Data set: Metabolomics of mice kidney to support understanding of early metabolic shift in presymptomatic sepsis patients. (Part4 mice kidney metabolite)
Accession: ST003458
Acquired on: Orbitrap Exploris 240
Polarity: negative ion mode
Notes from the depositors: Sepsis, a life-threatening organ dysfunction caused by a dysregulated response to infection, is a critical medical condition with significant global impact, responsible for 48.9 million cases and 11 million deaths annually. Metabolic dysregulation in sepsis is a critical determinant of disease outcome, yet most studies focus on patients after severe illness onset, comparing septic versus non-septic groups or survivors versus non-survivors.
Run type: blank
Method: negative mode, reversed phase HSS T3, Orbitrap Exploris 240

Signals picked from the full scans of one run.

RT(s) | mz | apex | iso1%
21 | 179.936 | 1.7e5 | -
21 | 494.790 | 1.5e5 | 25
22 | 146.939 | 2.3e6 | 2
22 | 190.928 | 1.2e6 | 3
22 | 198.936 | 9.9e5 | -
22 | 102.949 | 7.8e5 | -
22 | 336.859 | 4.7e5 | 8
22 | 98.907 | 2.9e5 | -
22 | 344.866 | 2.7e5 | 13
22 | 307.856 | 2.1e5 | -
22 | 132.868 | 1.3e6 | -
22 | 134.865 | 1.1e6 | -
22 | 136.863 | 4.0e5 | -
22 | 180.900 | 3.2e5 | -
22 | 136.910 | 2.1e5 | -
22 | 326.830 | 1.9e5 | -
22 | 126.881 | 1.6e5 | -
22 | 308.864 | 1.4e5 | -
24 | 155.874 | 5.9e5 | -
24 | 461.794 | 1.5e5 | 26
28 | 157.872 | 3.9e5 | -
34 | 112.986 | 5.2e5 | -
47 | 145.931 | 1.9e6 | -
48 | 116.929 | 2.3e5 | -
48 | 123.902 | 1.7e5 | -
52 | 215.868 | 1.6e6 | 2
52 | 125.873 | 1.4e6 | 3
52 | 112.986 | 6.6e5 | 3
52 | 205.840 | 4.4e5 | 2
52 | 89.024 | 3.7e5 | -
52 | 161.850 | 1.8e5 | -
52 | 219.863 | 1.8e5 | -
52 | 187.874 | 1.8e5 | -
52 | 209.834 | 1.6e5 | -
53 | 163.847 | 1.9e5 | -
56 | 116.929 | 2.5e5 | -
57 | 145.931 | 1.8e6 | -
57 | 100.934 | 3.6e5 | -
58 | 112.986 | 6.4e5 | -
59 | 246.965 | 8.7e5 | 4
59 | 294.947 | 5.1e5 | -
59 | 266.952 | 4.4e5 | -
59 | 274.960 | 3.9e5 | -
59 | 238.957 | 3.6e5 | -
59 | 176.979 | 2.9e5 | -
59 | 222.985 | 2.7e5 | -
59 | 191.955 | 2.4e5 | -
59 | 90.998 | 2.2e5 | -
59 | 323.900 | 1.5e5 | -
60 | 178.978 | 4.8e7 | 3
60 | 206.973 | 3.6e7 | 5
60 | 134.988 | 4.9e6 | 2
60 | 162.983 | 1.4e6 | 3
60 | 150.983 | 1.2e6 | -
60 | 202.079 | 7.7e5 | 13
60 | 192.993 | 2.8e5 | -
60 | 106.993 | 2.5e5 | -
60 | 196.944 | 1.7e5 | -
61 | 174.956 | 3.1e6 | 3
61 | 146.961 | 6.2e5 | -
61 | 256.955 | 7.7e5 | -
61 | 149.937 | 4.7e5 | -
61 | 146.923 | 3.8e5 | -
61 | 147.921 | 3.0e5 | -
61 | 210.950 | 2.8e5 | -
61 | 228.960 | 2.8e5 | -
61 | 102.934 | 2.6e5 | -
62 | 152.979 | 4.2e5 | -
62 | 136.984 | 1.8e5 | -
63 | 116.929 | 2.2e5 | -
65 | 112.986 | 2.4e6 | 2
65 | 155.874 | 1.3e6 | -
65 | 157.872 | 1.1e6 | -
65 | 248.960 | 4.8e5 | -
65 | 178.880 | 3.4e5 | -
65 | 159.869 | 2.3e5 | -
65 | 326.903 | 1.7e5 | -
65 | 98.907 | 1.6e5 | -
66 | 134.865 | 1.3e6 | -
66 | 132.868 | 1.2e6 | -
66 | 136.863 | 3.8e5 | -
67 | 125.873 | 2.5e6 | -
67 | 215.868 | 2.5e6 | -
67 | 207.837 | 2.3e6 | -
67 | 205.840 | 2.1e6 | -
67 | 127.870 | 1.6e6 | -
67 | 163.847 | 9.1e5 | -
67 | 89.024 | 3.1e5 | -
67 | 187.874 | 3.1e5 | -
67 | 219.863 | 2.6e5 | -
67 | 129.867 | 2.2e5 | -
67 | 189.871 | 2.1e5 | -
67 | 123.878 | 1.7e5 | -
67 | 143.884 | 1.5e5 | -
67 | 255.822 | 2.8e6 | -
67 | 257.819 | 2.8e6 | -
67 | 219.845 | 1.9e6 | -
67 | 197.808 | 1.7e6 | -
67 | 195.811 | 1.3e6 | -
67 | 160.842 | 1.3e6 | -
67 | 221.842 | 1.2e6 | -
67 | 162.839 | 1.2e6 | -
67 | 259.816 | 9.6e5 | -
67 | 199.805 | 7.4e5 | -
67 | 164.836 | 4.0e5 | -
67 | 116.929 | 2.7e5 | -
67 | 172.958 | 2.1e5 | -
67 | 258.819 | 1.8e5 | -
67 | 169.834 | 1.7e5 | -
67 | 201.802 | 1.7e5 | -
67 | 167.837 | 1.7e5 | -
67 | 253.827 | 1.6e5 | -
67 | 256.822 | 1.5e5 | -
68 | 170.833 | 3.8e5 | -
68 | 315.833 | 2.8e5 | -
68 | 265.851 | 2.6e5 | -
68 | 168.836 | 2.4e5 | -
68 | 172.830 | 2.2e5 | -
68 | 223.839 | 2.1e5 | -
68 | 267.848 | 1.9e5 | -
69 | 229.874 | 3.6e5 | -
69 | 256.955 | 2.5e5 | -
69 | 178.815 | 2.0e5 | -
70 | 239.903 | 1.6e5 | -
70 | 145.931 | 1.5e6 | -
70 | 135.902 | 1.5e6 | -
70 | 137.899 | 4.6e5 | -
71 | 225.897 | 1.8e6 | 3
71 | 217.866 | 1.0e6 | -
71 | 252.916 | 2.0e5 | -
71 | 242.887 | 1.6e5 | -
71 | 153.913 | 1.6e5 | -
71 | 199.899 | 1.5e5 | -
71 | 123.902 | 1.5e5 | -
72 | 129.936 | 2.6e5 | -
72 | 116.929 | 2.4e5 | -
73 | 205.014 | 1.4e6 | -
73 | 204.018 | 1.1e6 | -
73 | 159.008 | 6.0e5 | -
73 | 151.077 | 4.9e5 | -
73 | 158.012 | 4.4e5 | -
73 | 105.017 | 3.9e5 | -
73 | 218.031 | 3.6e5 | -
73 | 202.019 | 3.0e5 | -
73 | 249.021 | 3.0e5 | -
73 | 203.015 | 3.0e5 | -
73 | 248.025 | 2.7e5 | -
73 | 219.027 | 2.6e5 | -
73 | 203.021 | 2.3e5 | -
73 | 104.021 | 2.2e5 | -
73 | 176.979 | 1.8e5 | -
73 | 222.985 | 1.7e5 | -
73 | 217.035 | 1.5e5 | -
74 | 239.911 | 2.1e5 | 19
74 | 249.940 | 1.9e5 | 9
74 | 229.882 | 1.5e5 | -
75 | 185.875 | 2.1e5 | 15
77 | 89.024 | 4.1e5 | -
77 | 161.850 | 1.7e5 | -
80 | 215.868 | 1.6e6 | 2
80 | 125.873 | 1.4e6 | 2
80 | 137.899 | 5.7e5 | 2
80 | 205.840 | 4.3e5 | -
80 | 116.929 | 2.5e5 | -
80 | 163.847 | 1.8e5 | -
80 | 219.863 | 1.7e5 | -
80 | 209.834 | 1.5e5 | -
82 | 215.905 | 6.9e5 | -
82 | 179.928 | 4.1e5 | -
82 | 217.902 | 4.0e5 | -
82 | 189.957 | 2.0e5 | -
83 | 112.986 | 1.2e6 | -
83 | 68.996 | 7.9e5 | -
84 | 178.978 | 1.6e6 | 3
84 | 206.973 | 1.3e6 | 5
84 | 132.868 | 8.7e5 | -
84 | 134.865 | 8.4e5 | -
84 | 215.160 | 7.9e5 | 9
84 | 155.874 | 4.6e5 | -
84 | 152.120 | 4.0e5 | -
84 | 160.842 | 3.4e5 | -
84 | 162.839 | 3.3e5 | 3
84 | 157.872 | 3.1e5 | -
84 | 136.910 | 2.8e5 | -
84 | 136.863 | 2.7e5 | -
84 | 126.881 | 2.3e5 | -
84 | 170.871 | 1.7e5 | -
84 | 134.988 | 1.7e5 | -
84 | 239.903 | 1.4e5 | -
88 | 68.996 | 4.2e5 | 2
89 | 89.024 | 4.2e5 | -
92 | 145.931 | 2.7e6 | 3
93 | 100.934 | 3.3e5 | -
93 | 129.936 | 3.1e5 | -
93 | 116.929 | 2.6e5 | -
93 | 163.941 | 2.5e5 | -
93 | 129.867 | 1.7e5 | -
93 | 179.936 | 1.6e5 | -
93 | 235.926 | 3.9e6 | 4
93 | 225.897 | 3.1e6 | 3
93 | 135.902 | 2.5e6 | 2
93 | 215.868 | 2.0e6 | -
93 | 217.866 | 1.3e6 | 3
93 | 127.870 | 1.1e6 | -
93 | 207.931 | 8.8e5 | 3
93 | 89.024 | 5.1e5 | 4
93 | 233.931 | 2.6e5 | -
93 | 123.902 | 2.2e5 | -
93 | 101.941 | 2.1e5 | -
93 | 238.875 | 2.1e5 | -
93 | 248.904 | 1.9e5 | -
93 | 143.935 | 1.8e5 | -
93 | 223.902 | 1.8e5 | -
93 | 303.913 | 1.6e5 | -
93 | 133.907 | 1.6e5 | -
93 | 293.885 | 1.5e5 | -
95 | 68.996 | 5.0e5 | -
107 | 116.929 | 2.2e5 | -
107 | 145.931 | 1.7e6 | -
113 | 89.024 | 4.7e5 | -
114 | 68.996 | 5.0e5 | -
117 | 68.996 | 4.6e5 | -
117 | 219.845 | 1.9e5 | -
117 | 221.842 | 1.4e5 | -
118 | 89.024 | 4.2e5 | -
119 | 205.840 | 6.2e5 | 3
120 | 161.850 | 2.6e5 | -
122 | 207.837 | 6.5e5 | -
122 | 129.936 | 2.7e5 | -
122 | 209.834 | 2.3e5 | -
123 | 189.871 | 1.5e5 | -
124 | 116.929 | 2.7e5 | -
127 | 89.024 | 4.0e5 | -
134 | 116.929 | 2.6e5 | -
134 | 187.874 | 2.1e5 | -
142 | 116.929 | 2.4e5 | -
143 | 145.931 | 1.7e6 | -
146 | 100.934 | 4.5e5 | -
146 | 129.936 | 3.3e5 | -
146 | 116.929 | 2.7e5 | -
146 | 144.923 | 1.5e5 | 10
146 | 173.926 | 1.5e5 | -
147 | 89.024 | 3.9e5 | -
156 | 145.931 | 1.8e6 | -
157 | 197.902 | 6.1e5 | -
157 | 137.899 | 5.7e5 | -
157 | 116.929 | 2.8e5 | -
157 | 123.902 | 1.8e5 | -
158 | 163.847 | 2.8e5 | -
159 | 89.024 | 4.1e5 | -
161 | 116.929 | 2.8e5 | -
165 | 68.996 | 4.3e5 | -
167 | 145.931 | 1.7e6 | -
167 | 116.929 | 2.7e5 | -
167 | 199.899 | 2.0e5 | -
170 | 89.024 | 4.1e5 | -
170 | 116.929 | 2.7e5 | -
172 | 125.873 | 1.7e6 | -
172 | 129.936 | 2.8e5 | -
176 | 89.024 | 4.0e5 | -
177 | 112.986 | 6.9e5 | -
178 | 68.996 | 3.9e5 | -
179 | 145.931 | 1.6e6 | -
180 | 68.996 | 4.1e5 | -
184 | 89.024 | 4.1e5 | -
192 | 102.949 | 2.9e5 | 4
195 | 89.024 | 3.8e5 | -
206 | 116.929 | 2.5e5 | -
210 | 68.996 | 4.2e5 | -
215 | 89.024 | 4.0e5 | -
217 | 129.936 | 3.7e5 | -
217 | 116.929 | 3.1e5 | -
226 | 153.913 | 1.7e5 | -
228 | 102.949 | 3.0e5 | -
230 | 100.934 | 5.0e5 | -
233 | 68.996 | 3.9e5 | -
235 | 116.929 | 2.8e5 | -
241 | 145.931 | 2.5e6 | -
241 | 353.060 | 2.5e5 | 21
241 | 399.065 | 1.6e5 | 17
241 | 285.073 | 2.2e6 | -
241 | 380.224 | 2.0e6 | 17
241 | 426.230 | 1.3e6 | 16
241 | 68.996 | 7.3e5 | -
241 | 494.217 | 4.3e5 | 18
241 | 275.044 | 4.1e5 | -
241 | 521.382 | 3.1e5 | 25
241 | 331.078 | 3.1e5 | 12
241 | 336.235 | 2.8e5 | 13
241 | 444.011 | 2.5e5 | 20
241 | 370.196 | 2.3e5 | 16
241 | 231.054 | 1.8e5 | -
241 | 448.212 | 1.8e5 | 18
241 | 265.015 | 1.5e5 | -
242 | 379.218 | 5.4e5 | -
242 | 286.081 | 4.8e5 | 8
242 | 241.083 | 4.4e5 | 6
242 | 425.224 | 3.5e5 | -
242 | 276.052 | 2.4e5 | 9
242 | 294.088 | 1.6e5 | -
243 | 284.066 | 3.1e5 | -
243 | 162.839 | 1.9e5 | -
243 | 160.842 | 1.9e5 | -
248 | 123.902 | 1.9e5 | -
248 | 187.873 | 1.7e5 | -
248 | 153.913 | 1.5e5 | -
249 | 225.897 | 2.4e6 | 3
249 | 135.902 | 1.9e6 | -
249 | 215.869 | 1.8e6 | 2
249 | 137.899 | 6.2e5 | -
249 | 197.902 | 5.2e5 | -
249 | 100.934 | 2.6e5 | -
249 | 219.863 | 1.9e5 | -
251 | 116.929 | 2.3e5 | -
252 | 511.793 | 1.4e5 | -
253 | 307.856 | 1.8e5 | -
254 | 102.949 | 3.6e5 | 3
258 | 89.024 | 4.9e5 | -
259 | 68.996 | 6.3e5 | -
259 | 132.868 | 3.7e5 | -
259 | 134.865 | 2.8e5 | -
264 | 116.929 | 2.0e5 | -
277 | 89.024 | 4.4e5 | -
282 | 129.936 | 2.2e5 | -
300 | 229.874 | 2.5e5 | -
304 | 89.024 | 4.5e5 | -
305 | 100.934 | 2.9e5 | -
313 | 89.024 | 4.4e5 | -
317 | 219.845 | 2.9e5 | -
318 | 180.900 | 2.7e5 | -
319 | 221.842 | 1.9e5 | -
320 | 336.859 | 2.9e5 | -
322 | 221.947 | 3.4e5 | 5
322 | 100.934 | 3.3e5 | -
325 | 238.875 | 1.7e5 | -
326 | 127.870 | 1.0e6 | 3
326 | 207.837 | 7.5e5 | 2
326 | 211.918 | 2.8e5 | -
326 | 167.928 | 1.8e5 | -
327 | 125.873 | 1.6e6 | -
327 | 205.840 | 8.0e5 | -
327 | 100.934 | 5.7e5 | -
327 | 163.847 | 3.3e5 | -
327 | 129.936 | 3.1e5 | -
327 | 161.850 | 2.9e5 | -
327 | 197.808 | 2.1e5 | -
327 | 144.923 | 1.8e5 | -
327 | 195.811 | 1.5e5 | -
327 | 119.908 | 1.5e5 | -
329 | 136.910 | 2.3e5 | -
329 | 180.973 | 1.6e5 | -
330 | 145.931 | 1.8e6 | -
330 | 307.016 | 6.0e5 | -
330 | 317.044 | 2.1e6 | -
330 | 273.055 | 5.5e5 | -
330 | 512.156 | 3.3e5 | -
330 | 296.987 | 2.8e5 | -
330 | 363.050 | 2.4e5 | -
330 | 263.026 | 1.9e5 | -
331 | 444.168 | 6.3e6 | 37
331 | 172.122 | 4.3e6 | 9
331 | 617.297 | 4.0e6 | 30
331 | 490.174 | 3.7e6 | 22
331 | 231.932 | 3.4e6 | -
331 | 112.986 | 3.4e6 | 2
331 | 744.421 | 2.8e6 | -
331 | 187.942 | 2.6e6 | -
331 | 68.996 | 1.9e6 | -
331 | 318.052 | 1.3e6 | 12
331 | 571.292 | 1.3e6 | 37
331 | 461.220 | 1.1e6 | 18
331 | 607.269 | 9.1e5 | -
331 | 434.139 | 8.3e5 | -
331 | 435.147 | 8.0e5 | -
331 | 297.995 | 7.9e5 | 8
331 | 359.055 | 6.9e5 | -
331 | 616.290 | 6.2e5 | -
331 | 400.178 | 5.9e5 | 22
331 | 202.079 | 5.5e5 | -
331 | 475.983 | 5.3e5 | 27
331 | 685.285 | 4.5e5 | 35
331 | 442.173 | 3.7e5 | 28
331 | 513.163 | 3.5e5 | 27
331 | 232.931 | 3.3e5 | -
331 | 609.266 | 3.1e5 | -
331 | 447.177 | 3.0e5 | 24
331 | 603.107 | 2.9e5 | 36
331 | 437.144 | 2.6e5 | 19
331 | 188.941 | 2.5e5 | 19
331 | 326.060 | 2.5e5 | 13
331 | 154.089 | 2.5e5 | -
331 | 488.178 | 2.3e5 | -
331 | 255.044 | 2.2e5 | -
331 | 436.135 | 2.2e5 | -
331 | 634.288 | 2.0e5 | -
331 | 240.109 | 1.6e5 | -
331 | 157.931 | 1.5e5 | -
331 | 185.947 | 1.5e5 | -
331 | 118.993 | 1.5e5 | -
331 | 480.145 | 1.5e5 | -
